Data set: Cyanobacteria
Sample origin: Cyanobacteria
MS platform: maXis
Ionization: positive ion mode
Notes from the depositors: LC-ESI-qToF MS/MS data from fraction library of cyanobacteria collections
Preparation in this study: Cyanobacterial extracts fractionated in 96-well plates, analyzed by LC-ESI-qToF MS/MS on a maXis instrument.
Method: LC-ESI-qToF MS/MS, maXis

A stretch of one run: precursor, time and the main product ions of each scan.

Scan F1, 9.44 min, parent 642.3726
226.946[41.4]
238.932[40.5]
247.087[51.7]
252.098[52.6]
356.908[43.1]
369.196[39.7]
381.295[39.7]
430.912[63.8]
442.890[59.5]
542.564[39.7]
573.362[46.5]
595.805[46.5]
601.257[43.1]
638.891[40.5]
639.422[69.8]
639.945[69.0]
640.393[47.4]
640.433[100.0]

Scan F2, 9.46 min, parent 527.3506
112.993[23.9]
189.093[18.3]
195.985[19.1]
246.121[18.3]
273.124[17.1]
277.178[19.1]
281.107[19.1]
311.177[18.3]
362.176[23.1]
488.682[21.1]
490.297[17.9]
519.029[18.7]
523.593[34.3]
524.361[100.0]
524.602[34.7]
524.862[94.0]
525.288[19.5]
525.376[74.5]

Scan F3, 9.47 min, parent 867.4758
303.194[30.6]
315.191[17.6]
451.242[16.7]
603.423[24.9]
611.461[56.3]
617.444[18.6]
626.384[18.4]
661.420[17.9]
662.435[25.6]
689.452[23.3]
707.433[27.1]
805.499[18.4]
821.499[100.0]
822.504[31.8]
823.508[20.0]
837.475[41.4]
838.480[18.6]
853.471[22.8]

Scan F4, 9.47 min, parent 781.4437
223.128[15.9]
226.954[31.2]
265.188[19.4]
314.153[17.1]
373.111[16.5]
443.188[32.1]
469.277[32.9]
470.281[18.8]
495.295[19.1]
581.333[20.3]
604.473[19.7]
654.383[35.6]
662.800[18.5]
679.398[100.0]
693.414[59.7]
733.447[22.7]
734.452[22.4]
779.493[84.7]

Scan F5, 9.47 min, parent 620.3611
133.086[47.1]
177.110[84.7]
180.928[78.8]
216.915[49.4]
253.122[52.9]
261.182[55.3]
281.094[50.6]
293.222[67.0]
340.857[54.1]
342.074[51.7]
342.361[57.6]
399.721[47.1]
522.584[50.6]
550.327[48.2]
616.451[61.2]
617.442[48.2]
617.923[60.0]
618.464[100.0]

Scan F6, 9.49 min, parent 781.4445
314.277[22.8]
425.170[38.5]
465.217[23.6]
469.279[40.8]
535.279[19.2]
541.293[42.3]
542.297[19.5]
603.465[22.3]
679.397[66.9]
680.400[41.8]
682.407[24.1]
693.419[58.7]
694.424[34.4]
734.451[19.0]
763.489[36.9]
765.513[20.0]
778.550[45.6]
779.496[100.0]

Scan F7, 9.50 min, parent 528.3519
110.107[77.0]
112.056[60.7]
140.069[100.0]
184.887[80.3]
226.955[93.4]
261.260[57.4]
282.146[82.0]
329.185[65.6]
369.200[60.7]
444.169[65.6]
495.334[59.0]
524.863[63.9]
525.293[86.8]
525.341[80.3]
525.409[41.0]
525.600[65.6]
526.313[100.0]
526.387[62.3]

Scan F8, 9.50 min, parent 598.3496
155.110[48.5]
188.104[49.5]
226.955[44.3]
244.093[39.2]
254.143[49.5]
283.274[50.5]
285.240[100.0]
293.894[44.3]
306.892[49.5]
373.185[64.9]
393.231[40.2]
408.260[45.4]
430.925[73.1]
538.364[50.5]
563.325[44.3]
583.381[59.8]
595.916[96.9]
596.442[46.4]

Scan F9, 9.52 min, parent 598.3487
155.098[69.1]
177.087[54.3]
177.113[55.6]
207.134[54.3]
226.951[82.7]
234.210[59.2]
255.083[54.3]
256.193[55.6]
285.244[100.0]
313.227[90.1]
314.241[67.9]
373.189[88.9]
374.198[93.8]
439.345[61.7]
453.151[53.1]
582.841[71.6]
587.897[53.1]
596.418[55.6]

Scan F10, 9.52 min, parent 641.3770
137.064[9.3]
139.112[9.3]
173.158[12.2]
188.104[10.0]
195.138[13.9]
199.078[8.7]
246.959[8.8]
269.171[20.7]
285.243[100.0]
286.245[15.1]
305.172[13.4]
378.198[13.9]
413.217[14.9]
479.373[62.6]
480.376[44.3]
623.429[21.7]
624.414[20.4]
639.407[8.8]

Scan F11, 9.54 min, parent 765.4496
186.049[16.2]
244.081[16.2]
273.191[23.1]
285.254[25.4]
313.274[21.4]
430.925[17.6]
447.302[18.5]
469.277[100.0]
470.279[44.5]
505.394[16.5]
507.393[31.2]
511.307[15.6]
537.305[17.3]
585.452[19.7]
605.472[17.1]
747.501[17.6]
761.481[24.6]
763.495[32.1]

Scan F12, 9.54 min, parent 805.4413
218.163[35.5]
226.952[50.4]
230.189[36.2]
270.982[40.4]
313.274[45.4]
316.192[36.9]
331.177[43.3]
494.564[36.9]
495.293[38.3]
497.306[100.0]
513.271[41.9]
519.293[36.2]
535.354[36.2]
549.288[35.5]
675.375[53.2]
721.490[37.6]
784.889[36.2]
801.552[41.9]

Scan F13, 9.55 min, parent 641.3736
129.059[7.3]
136.127[6.7]
211.202[6.5]
213.146[7.6]
229.218[6.6]
269.174[14.6]
285.243[75.1]
286.244[10.2]
347.184[6.8]
413.216[9.6]
414.216[13.9]
479.370[100.0]
480.376[29.5]
481.372[8.4]
549.371[8.2]
576.407[6.6]
623.424[9.7]
624.404[10.2]

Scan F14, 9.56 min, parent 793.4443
205.166[17.6]
349.243[21.6]
350.241[18.2]
467.258[21.3]
468.260[20.4]
497.298[23.9]
509.272[40.3]
531.409[19.6]
547.434[23.9]
565.298[100.0]
566.301[47.7]
667.401[19.9]
668.411[21.0]
695.426[50.3]
707.443[27.0]
711.378[18.5]
723.429[44.6]
747.456[18.5]

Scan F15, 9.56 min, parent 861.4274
201.045[9.3]
226.949[11.4]
259.081[12.4]
262.938[9.9]
309.159[8.8]
446.975[9.6]
451.221[8.7]
603.426[15.3]
703.331[8.0]
707.439[8.7]
750.455[7.9]
793.504[100.0]
794.508[54.0]
795.503[13.3]
816.489[16.1]
821.504[13.3]
858.549[8.0]
859.535[8.2]

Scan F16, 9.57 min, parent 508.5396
122.098[72.9]
142.938[74.6]
157.069[72.9]
204.964[74.6]
237.121[78.0]
238.982[81.4]
255.217[81.4]
282.317[72.9]
307.192[91.5]
351.151[84.7]
379.209[74.6]
413.294[86.4]
443.230[88.1]
453.278[83.1]
458.244[89.8]
488.098[83.1]
489.312[100.0]
505.331[74.6]

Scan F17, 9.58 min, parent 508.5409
158.960[91.4]
184.987[82.7]
221.186[69.0]
239.108[100.0]
242.281[74.1]
249.121[75.9]
256.308[87.9]
264.179[69.0]
270.281[81.0]
307.796[69.0]
313.269[70.7]
350.350[82.7]
413.779[84.5]
422.245[77.6]
485.144[81.0]
493.303[69.0]
506.307[70.7]
506.568[70.7]

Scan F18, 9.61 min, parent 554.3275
131.090[40.0]
222.066[39.1]
269.124[41.7]
270.291[40.0]
301.136[47.8]
336.266[53.9]
365.206[100.0]
367.202[84.3]
397.203[67.0]
417.237[42.6]
466.295[40.0]
485.429[40.9]
518.323[42.6]
524.366[43.5]
533.459[44.3]
551.352[44.3]
551.627[39.1]
551.893[44.3]

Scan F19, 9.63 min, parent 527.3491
98.034[23.6]
142.938[22.5]
178.081[22.0]
226.950[22.5]
243.119[21.5]
275.161[29.8]
317.177[21.5]
388.864[24.6]
461.329[23.0]
484.185[27.7]
523.997[37.2]
524.358[100.0]
524.407[23.0]
524.604[68.6]
524.860[84.8]
525.280[22.0]
525.382[52.9]
525.600[24.6]

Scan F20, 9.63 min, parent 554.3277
210.115[17.1]
222.067[20.7]
224.063[16.8]
330.241[46.3]
358.784[14.3]
365.212[100.0]
366.210[58.2]
367.210[23.5]
368.203[18.0]
397.199[25.3]
398.203[26.5]
399.206[14.3]
405.780[14.9]
429.234[15.8]
430.341[14.6]
552.341[16.8]
552.386[22.9]
552.460[22.6]

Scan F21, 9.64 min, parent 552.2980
216.922[36.4]
220.935[39.0]
222.067[46.1]
243.066[30.5]
243.171[29.9]
259.206[33.1]
265.108[33.8]
265.167[35.1]
308.156[32.5]
330.235[55.9]
365.212[100.0]
366.215[61.0]
367.206[46.1]
451.311[31.8]
466.313[44.8]
484.767[30.5]
532.325[46.1]
543.883[31.2]

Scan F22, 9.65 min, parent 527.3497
163.048[33.8]
210.115[40.9]
254.134[33.1]
327.101[30.5]
332.279[30.5]
365.288[33.1]
395.219[61.0]
395.266[32.5]
460.282[35.0]
477.182[40.9]
522.599[45.4]
523.599[39.0]
524.357[81.8]
524.608[100.0]
524.871[84.4]
525.274[67.5]
525.369[54.5]
525.840[39.6]

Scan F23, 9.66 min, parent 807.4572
248.813[13.0]
299.078[13.9]
301.081[15.9]
331.193[20.9]
371.163[18.4]
391.237[12.8]
413.176[14.8]
495.303[17.5]
496.293[16.1]
497.307[18.8]
498.315[13.5]
539.293[13.0]
549.269[13.0]
551.278[35.9]
706.420[16.8]
719.436[34.1]
766.523[13.2]
805.501[100.0]

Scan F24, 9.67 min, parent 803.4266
103.046[61.5]
145.008[58.6]
151.114[70.2]
158.998[55.8]
243.088[79.8]
452.740[71.1]
495.288[100.0]
496.300[73.1]
497.306[53.9]
551.292[77.9]
553.299[60.6]
567.316[71.1]
589.484[73.1]
678.427[56.7]
705.423[57.7]
719.434[76.0]
720.438[93.3]
801.513[75.0]

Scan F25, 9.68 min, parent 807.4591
413.208[15.7]
469.272[16.1]
495.294[33.7]
497.314[26.5]
498.306[16.4]
541.297[16.4]
549.257[16.9]
553.288[16.4]
601.192[20.5]
639.405[15.9]
669.411[16.4]
705.413[18.1]
706.432[31.1]
707.437[23.1]
719.427[35.7]
789.510[23.6]
790.520[16.4]
805.510[100.0]

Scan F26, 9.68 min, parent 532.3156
179.099[43.7]
189.085[39.3]
226.952[72.3]
227.117[48.2]
235.130[48.2]
263.131[43.7]
329.693[40.2]
373.239[43.7]
398.901[40.2]
415.115[45.5]
419.228[41.1]
491.377[41.1]
504.807[49.1]
521.371[74.1]
529.367[47.3]
529.414[57.1]
529.870[64.3]
530.399[100.0]

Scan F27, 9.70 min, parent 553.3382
142.942[49.0]
170.993[46.1]
181.086[51.0]
223.205[53.0]
237.123[47.0]
254.285[49.0]
313.265[47.0]
365.207[100.0]
368.219[74.5]
397.207[46.1]
411.111[45.1]
417.795[47.0]
420.239[49.0]
505.956[62.8]
542.902[47.0]
550.624[62.8]
551.336[92.1]
551.393[44.1]

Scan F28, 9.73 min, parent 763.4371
109.100[16.7]
171.139[16.7]
208.060[18.0]
211.210[16.3]
229.139[19.7]
243.082[22.3]
285.241[29.0]
317.209[31.7]
339.125[19.0]
469.277[100.0]
470.284[31.0]
481.551[16.3]
495.296[22.0]
496.304[20.0]
511.279[18.0]
531.325[16.7]
535.296[42.7]
561.452[20.7]

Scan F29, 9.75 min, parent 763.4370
211.206[42.9]
223.110[28.3]
226.950[57.1]
229.124[22.7]
243.127[27.3]
261.086[23.7]
285.239[47.5]
311.265[32.8]
313.273[41.4]
314.266[24.8]
317.210[41.9]
356.074[25.8]
469.275[100.0]
495.300[24.3]
535.282[71.3]
535.353[24.8]
759.546[25.3]
761.482[55.1]

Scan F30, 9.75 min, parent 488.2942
168.019[73.5]
219.069[61.0]
263.157[78.1]
280.127[70.3]
308.225[61.0]
356.296[64.1]
375.208[68.8]
385.214[100.0]
403.181[70.3]
421.286[68.8]
456.239[65.6]
468.372[62.5]
477.325[87.5]
478.351[62.5]
485.302[87.5]
485.359[62.5]
485.800[68.8]
486.365[70.3]

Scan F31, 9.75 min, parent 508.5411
135.116[63.7]
177.115[84.5]
203.147[77.6]
222.015[81.0]
223.131[67.2]
238.910[75.8]
247.296[79.3]
256.308[91.4]
257.296[75.8]
292.177[100.0]
300.118[77.6]
371.145[68.9]
413.267[68.9]
439.158[70.7]
460.166[70.7]
492.309[68.9]
506.391[81.0]
506.529[65.5]

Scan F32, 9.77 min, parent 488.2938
87.967[50.6]
169.125[54.2]
226.949[96.3]
227.084[53.0]
254.142[53.0]
283.196[53.0]
349.206[53.0]
352.893[100.0]
358.274[60.2]
424.320[72.3]
445.876[55.4]
477.333[68.7]
477.751[66.2]
477.833[59.0]
485.277[69.9]
485.344[84.3]
486.217[53.0]
486.348[96.3]

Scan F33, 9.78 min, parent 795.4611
267.937[6.1]
285.245[8.3]
331.234[6.2]
339.147[6.5]
469.273[12.0]
477.253[6.3]
533.270[7.1]
534.281[8.2]
567.298[6.2]
592.814[7.2]
660.811[6.3]
743.476[7.0]
761.478[100.0]
762.485[38.9]
763.487[14.1]
791.516[7.1]
792.526[9.0]
793.505[48.2]

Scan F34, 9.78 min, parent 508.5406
95.008[65.5]
134.093[50.6]
226.122[67.9]
226.950[63.0]
242.281[51.9]
306.254[50.6]
306.897[100.0]
381.295[63.0]
403.253[50.6]
413.266[93.8]
423.177[70.4]
440.164[59.2]
466.337[58.0]
473.342[55.6]
505.382[51.9]
505.884[58.0]
506.345[60.5]
506.564[77.8]

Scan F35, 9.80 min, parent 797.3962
226.947[3.2]
243.087[2.8]
285.246[2.9]
313.278[3.7]
315.192[3.0]
469.275[5.7]
470.286[2.9]
477.245[3.4]
478.246[2.7]
533.270[12.5]
534.273[4.3]
761.481[100.0]
762.480[45.3]
763.484[14.0]
764.479[5.1]
793.514[6.1]
794.506[10.8]
795.522[12.0]

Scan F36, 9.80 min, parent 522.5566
166.095[51.0]
184.887[47.9]
253.088[40.4]
264.191[51.0]
268.302[100.0]
270.314[41.5]
275.206[41.5]
320.858[39.4]
414.256[48.9]
445.196[51.0]
450.502[45.7]
464.693[59.6]
488.321[59.6]
488.356[40.4]
488.827[51.0]
490.336[42.5]
520.577[74.4]
520.625[85.1]

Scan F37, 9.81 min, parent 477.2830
145.103[44.8]
163.002[33.6]
183.073[34.5]
238.105[39.7]
263.122[34.5]
284.299[36.2]
336.981[44.8]
351.318[38.8]
376.272[41.4]
393.222[31.9]
407.331[35.4]
416.356[37.9]
475.319[100.0]

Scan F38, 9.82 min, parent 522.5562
261.144[21.7]
270.316[100.0]
279.182[22.8]
320.869[24.5]
321.196[23.4]
329.029[23.9]
367.169[25.0]
388.851[26.1]
389.726[22.8]
391.197[23.4]
433.228[23.9]
473.238[27.7]
477.742[24.5]
481.267[39.1]
489.320[28.8]
493.532[21.7]
520.582[38.0]
520.621[24.5]

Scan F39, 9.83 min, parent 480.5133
228.258[47.9]
256.302[39.6]
307.153[59.4]
410.349[36.4]
411.236[53.1]
426.446[45.8]
444.810[39.6]
445.356[46.9]
463.210[37.5]
477.322[100.0]
478.319[81.2]

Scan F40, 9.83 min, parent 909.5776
182.059[39.6]
185.011[41.4]
195.066[37.9]
197.067[38.8]
200.955[39.6]
226.950[100.0]
230.107[44.8]
274.141[42.2]
283.092[43.1]
345.028[50.0]
362.929[64.6]
515.038[39.6]
542.304[38.8]
569.105[45.7]
654.400[39.6]
748.514[41.4]
795.419[38.8]
906.616[64.6]

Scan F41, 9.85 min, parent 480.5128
171.981[75.0]
173.118[76.8]
192.145[62.5]
199.156[73.2]
208.905[76.8]
211.206[64.3]
228.267[91.1]
242.284[76.8]
251.173[100.0]
270.324[78.6]
286.262[82.2]
346.242[62.5]
413.269[78.6]
425.251[66.1]
446.272[91.1]
477.320[71.4]
478.238[89.3]
478.783[80.4]

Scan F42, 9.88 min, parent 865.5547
226.949[67.0]
293.059[45.5]
331.162[49.1]
349.167[63.4]
405.194[44.6]
456.851[50.9]
477.320[52.7]
480.537[48.2]
497.304[45.5]
604.424[67.8]
611.452[77.7]
612.502[63.4]
797.465[63.4]
805.483[100.0]
807.527[72.3]
823.485[50.0]
837.467[63.4]
851.480[78.6]

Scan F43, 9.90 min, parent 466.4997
190.997[90.8]
242.293[70.4]
251.091[88.9]
314.852[75.9]
333.782[77.8]
353.245[72.2]
362.919[66.7]
363.218[88.9]
366.228[66.7]
367.192[100.0]
383.264[77.8]
397.214[88.9]
398.906[66.7]
413.236[79.6]
431.375[87.0]
436.714[90.8]
458.329[85.2]
464.445[90.8]

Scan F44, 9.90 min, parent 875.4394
259.078[16.3]
299.069[18.2]
301.211[15.8]
337.175[18.8]
373.230[19.4]
386.189[15.8]
497.304[25.5]
498.317[19.6]
551.278[57.8]
552.285[16.5]
573.259[26.6]
731.428[16.2]
790.511[19.6]
807.519[100.0]
808.521[26.4]
809.536[16.3]
829.501[46.0]
830.500[31.2]

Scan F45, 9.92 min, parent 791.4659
142.885[17.6]
149.129[20.8]
157.064[18.6]
170.089[18.3]
285.249[17.6]
313.277[42.3]
389.228[16.7]
467.379[16.3]
494.269[16.0]
497.305[100.0]
498.311[50.3]
511.288[16.3]
535.286[53.5]
536.295[27.9]
608.518[17.9]
611.464[17.0]
721.475[18.9]
789.509[37.5]

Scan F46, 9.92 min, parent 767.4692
127.039[13.7]
147.117[14.4]
173.044[14.1]
269.180[25.3]
275.202[16.4]
313.274[100.0]
314.275[26.5]
349.236[13.6]
467.373[31.8]
507.402[49.9]
508.409[37.7]
587.467[23.7]
588.465[15.6]
605.477[13.5]
749.517[13.8]
763.493[18.3]
764.498[21.0]
765.496[22.2]

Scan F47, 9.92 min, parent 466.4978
158.965[64.6]
196.127[64.6]
242.288[69.2]
246.959[63.1]
249.152[64.6]
263.167[87.7]
269.095[78.4]
270.333[86.2]
273.154[100.0]
275.197[67.7]
292.130[66.1]
317.176[69.2]
358.162[63.1]
454.316[66.1]
463.261[86.2]
463.339[72.3]
464.261[63.1]
464.371[67.7]

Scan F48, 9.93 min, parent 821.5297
159.113[31.9]
202.071[31.2]
227.100[31.9]
250.083[33.8]
269.062[35.7]
417.222[30.6]
424.242[36.3]
498.310[37.0]
509.504[33.8]
525.788[29.9]
541.295[29.9]
553.118[30.6]
611.381[32.5]
647.425[39.5]
787.504[42.7]
788.536[29.3]
819.540[30.6]
821.528[100.0]

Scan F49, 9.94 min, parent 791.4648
97.036[9.1]
127.040[9.7]
313.271[17.6]
317.209[13.0]
371.172[11.1]
373.109[9.5]
467.274[10.3]
475.333[11.3]
497.308[100.0]
498.308[42.7]
499.308[9.1]
535.287[41.5]
535.363[11.6]
536.293[25.9]
567.311[27.6]
641.419[14.9]
773.531[10.3]
789.509[35.7]

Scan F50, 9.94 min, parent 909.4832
285.245[23.4]
307.223[13.8]
469.279[15.3]
519.291[11.2]
544.351[9.7]
622.293[10.8]
631.330[100.0]
632.338[23.4]
679.529[9.9]
681.345[53.6]
682.350[32.7]
683.339[9.5]
747.499[43.3]
748.494[21.9]
791.542[9.5]
805.368[11.6]
905.486[9.5]
905.559[12.0]

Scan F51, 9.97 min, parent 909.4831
174.136[29.2]
215.178[27.2]
293.144[24.6]
321.133[26.7]
362.932[28.2]
365.125[25.1]
389.205[24.6]
413.253[44.1]
522.596[36.4]
572.010[28.7]
631.333[90.8]
632.333[42.1]
633.341[39.0]
681.350[48.2]
747.505[100.0]
789.505[24.6]
907.536[43.1]
907.638[35.4]

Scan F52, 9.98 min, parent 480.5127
130.053[28.0]
153.055[35.7]
229.272[28.0]
242.281[30.8]
256.303[35.7]
263.132[37.1]
280.807[30.8]
308.131[40.6]
350.290[32.9]
351.210[28.0]
395.036[31.5]
413.265[87.4]
415.172[29.4]
445.306[30.8]
472.248[27.3]
477.324[100.0]
478.316[46.2]
478.519[27.3]

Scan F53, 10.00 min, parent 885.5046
301.144[4.5]
410.475[2.2]
413.265[31.9]
414.269[11.1]
494.566[42.2]
495.299[100.0]
495.570[11.0]
496.302[31.5]
496.571[2.3]
497.307[9.0]
536.316[2.1]
743.378[2.8]
883.561[3.0]

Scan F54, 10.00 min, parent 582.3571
104.937[74.3]
108.085[85.7]
157.009[65.7]
211.068[74.3]
226.948[100.0]
253.208[90.0]
266.259[68.5]
289.222[67.1]
293.301[68.5]
305.026[70.0]
338.349[62.9]
403.258[81.4]
414.269[64.3]
421.244[65.7]
524.593[65.7]
545.758[62.9]
546.744[74.3]
572.382[70.0]

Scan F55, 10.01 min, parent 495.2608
169.973[30.3]
201.076[25.9]
226.950[64.3]
232.132[31.9]
242.284[56.8]
270.315[100.0]
285.236[23.8]
288.921[29.2]
310.104[25.9]
319.019[26.5]
337.698[23.8]
360.321[33.0]
379.282[26.5]
393.235[33.0]
462.950[25.9]
492.778[24.3]
493.225[24.9]
493.558[29.7]

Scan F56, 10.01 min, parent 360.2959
158.972[59.3]
179.977[41.8]
186.038[58.2]
186.125[59.3]
226.953[100.0]
245.962[47.2]
279.010[39.6]
295.250[42.8]
301.319[60.4]
321.151[39.6]
323.294[43.9]
342.211[40.7]
358.151[62.6]

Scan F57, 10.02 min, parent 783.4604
185.040[24.3]
201.041[23.3]
285.244[22.8]
301.090[71.4]
302.090[23.3]
315.107[28.0]
349.236[59.2]
373.113[60.1]
385.186[31.1]
413.263[26.8]
415.156[30.0]
451.376[25.3]
469.278[100.0]
541.297[81.5]
569.332[36.2]
642.386[28.0]
765.506[31.7]
781.505[27.8]

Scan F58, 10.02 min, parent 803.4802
189.017[3.4]
301.142[6.2]
302.151[3.4]
313.273[3.3]
413.266[100.0]
414.269[25.4]
415.273[5.7]
497.307[12.6]
498.310[5.0]
551.277[3.2]
569.329[6.0]
681.416[16.4]
682.420[4.8]
721.451[9.4]
722.455[4.5]
761.482[19.3]
762.481[8.6]
789.513[3.2]

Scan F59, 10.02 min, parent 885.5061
226.948[6.6]
301.142[4.7]
320.867[4.5]
326.878[4.8]
338.258[5.1]
341.137[6.3]
367.181[5.6]
413.264[32.3]
414.267[7.1]
451.375[4.8]
453.384[5.6]
494.564[100.0]
495.300[86.9]
495.567[30.5]
496.300[28.5]
496.565[12.2]
497.308[4.9]
881.549[5.3]

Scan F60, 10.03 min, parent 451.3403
200.862[8.3]
212.002[8.9]
249.140[8.3]
254.953[8.7]
261.135[7.0]
335.056[7.7]
338.346[7.3]
352.823[6.8]
371.172[10.1]
383.713[10.8]
385.172[13.7]
412.222[11.2]
413.140[8.1]
413.263[100.0]
414.268[10.6]
449.319[8.9]

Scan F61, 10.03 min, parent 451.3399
158.960[8.7]
171.007[9.9]
182.191[8.9]
209.118[9.7]
210.109[10.3]
226.263[9.1]
252.104[10.3]
261.164[10.6]
269.859[8.1]
335.253[9.1]
371.173[8.1]
391.280[10.6]
413.265[100.0]
414.266[14.0]
428.240[9.7]
443.947[9.7]
448.352[9.1]
449.743[9.3]

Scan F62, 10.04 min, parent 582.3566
158.968[78.5]
195.103[89.2]
240.902[78.5]
291.070[66.2]
321.169[95.4]
378.337[80.0]
381.257[73.9]
444.908[92.3]
452.097[69.2]
463.263[64.6]
515.369[73.9]
546.233[76.9]
549.269[76.9]
562.372[66.2]
562.622[70.8]
579.876[75.4]
580.347[66.2]
580.425[100.0]

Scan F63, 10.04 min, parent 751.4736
161.135[13.7]
241.197[13.4]
259.205[25.2]
260.207[12.7]
301.138[13.0]
313.272[37.7]
314.279[21.3]
413.266[84.3]
414.267[66.8]
587.462[24.3]
589.478[62.0]
590.485[28.9]
591.489[15.5]
709.381[100.0]
710.384[32.3]
711.383[46.6]
712.380[12.5]
749.526[18.2]

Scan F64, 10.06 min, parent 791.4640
67.907[15.6]
131.044[13.9]
145.051[14.2]
155.108[16.2]
158.969[14.5]
171.101[16.8]
278.901[14.2]
313.278[26.3]
339.290[23.9]
497.311[87.3]
499.310[17.1]
535.286[38.6]
536.288[14.8]
569.336[18.3]
613.468[29.8]
667.415[20.9]
681.426[18.9]
789.513[100.0]

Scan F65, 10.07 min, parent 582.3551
215.158[70.0]
226.920[70.0]
226.953[100.0]
301.223[67.1]
313.270[62.9]
330.235[75.7]
362.931[97.2]
377.402[62.9]
444.887[91.4]
461.749[64.3]
465.270[64.3]
517.341[68.6]
550.511[70.0]
559.371[70.0]
571.236[80.0]
579.347[91.4]
579.381[74.3]
579.934[88.6]

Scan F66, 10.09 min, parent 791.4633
130.096[10.5]
226.955[28.0]
277.219[11.2]
313.276[26.2]
315.186[16.2]
331.301[10.7]
430.932[11.4]
451.341[11.2]
495.605[11.8]
497.310[53.6]
533.267[12.8]
535.290[27.2]
536.289[13.6]
573.484[12.8]
613.480[17.4]
658.512[11.4]
787.527[11.4]
789.515[100.0]

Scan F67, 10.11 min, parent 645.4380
106.950[46.4]
173.061[46.4]
221.162[45.3]
278.213[46.4]
286.239[69.1]
289.145[53.6]
306.185[63.9]
320.300[45.3]
337.677[49.5]
347.177[46.4]
473.257[43.3]
507.133[49.5]
545.127[44.3]
567.395[47.4]
575.119[47.4]
611.938[49.5]
642.427[100.0]
643.397[44.3]

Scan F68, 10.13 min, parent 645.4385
151.124[69.2]
153.055[56.4]
185.079[57.7]
200.972[61.5]
226.960[69.2]
261.225[61.5]
279.236[60.2]
279.815[64.1]
305.172[100.0]
326.882[71.8]
346.217[55.1]
449.262[57.7]
474.262[70.5]
481.364[60.2]
489.066[57.7]
603.285[56.4]
628.594[59.0]
642.926[88.4]

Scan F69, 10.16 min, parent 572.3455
133.102[37.8]
163.046[45.0]
171.049[49.5]
217.103[37.8]
230.119[48.6]
242.839[42.3]
248.125[66.6]
313.227[36.0]
317.180[40.5]
343.685[39.6]
348.141[39.6]
385.176[42.3]
400.151[41.4]
400.242[90.1]
460.266[100.0]
475.341[36.9]
507.164[45.9]
570.413[71.2]

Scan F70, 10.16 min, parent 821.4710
129.054[42.1]
149.127[46.7]
226.953[74.8]
243.932[44.9]
316.189[42.1]
337.296[45.8]
353.242[44.9]
480.527[41.1]
486.360[100.0]
494.555[43.9]
497.303[49.6]
522.590[42.1]
565.299[65.4]
593.352[42.1]
604.346[47.7]
761.331[43.9]
789.529[44.9]
819.502[50.5]

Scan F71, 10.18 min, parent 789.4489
175.146[11.2]
259.212[10.8]
313.277[39.8]
315.194[38.6]
317.207[11.8]
403.318[13.7]
447.901[18.5]
465.368[11.0]
497.307[100.0]
498.315[38.8]
515.889[11.6]
533.274[48.1]
534.274[28.2]
566.878[12.7]
601.305[11.4]
785.531[30.7]
786.534[14.3]
787.542[16.8]

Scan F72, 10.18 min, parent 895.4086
216.928[19.7]
226.949[22.6]
270.993[27.1]
286.979[28.0]
529.139[20.1]
583.251[100.0]
584.261[24.2]
615.384[24.2]
725.357[23.9]
755.373[38.5]
758.350[26.8]
765.516[25.2]
767.369[19.7]
795.396[40.5]
807.394[38.2]
821.795[19.7]
877.476[80.6]
878.474[21.7]

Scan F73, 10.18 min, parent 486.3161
109.066[65.5]
151.102[100.0]
167.093[98.3]
226.955[60.4]
265.971[62.1]
271.169[62.1]
304.301[60.4]
352.319[69.0]
361.189[63.8]
374.221[63.8]
407.308[63.8]
449.128[60.4]
464.678[63.8]
467.423[72.5]
482.540[72.5]
484.321[77.6]

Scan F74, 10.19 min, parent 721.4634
135.114[10.6]
158.963[10.4]
159.968[10.2]
186.090[11.0]
226.948[14.1]
263.126[12.9]
311.220[9.8]
349.159[9.0]
360.335[10.4]
441.237[21.7]
442.246[10.4]
451.256[11.0]
520.293[12.5]
557.414[9.8]
561.071[9.0]
719.215[11.0]
719.386[9.2]
719.469[100.0]
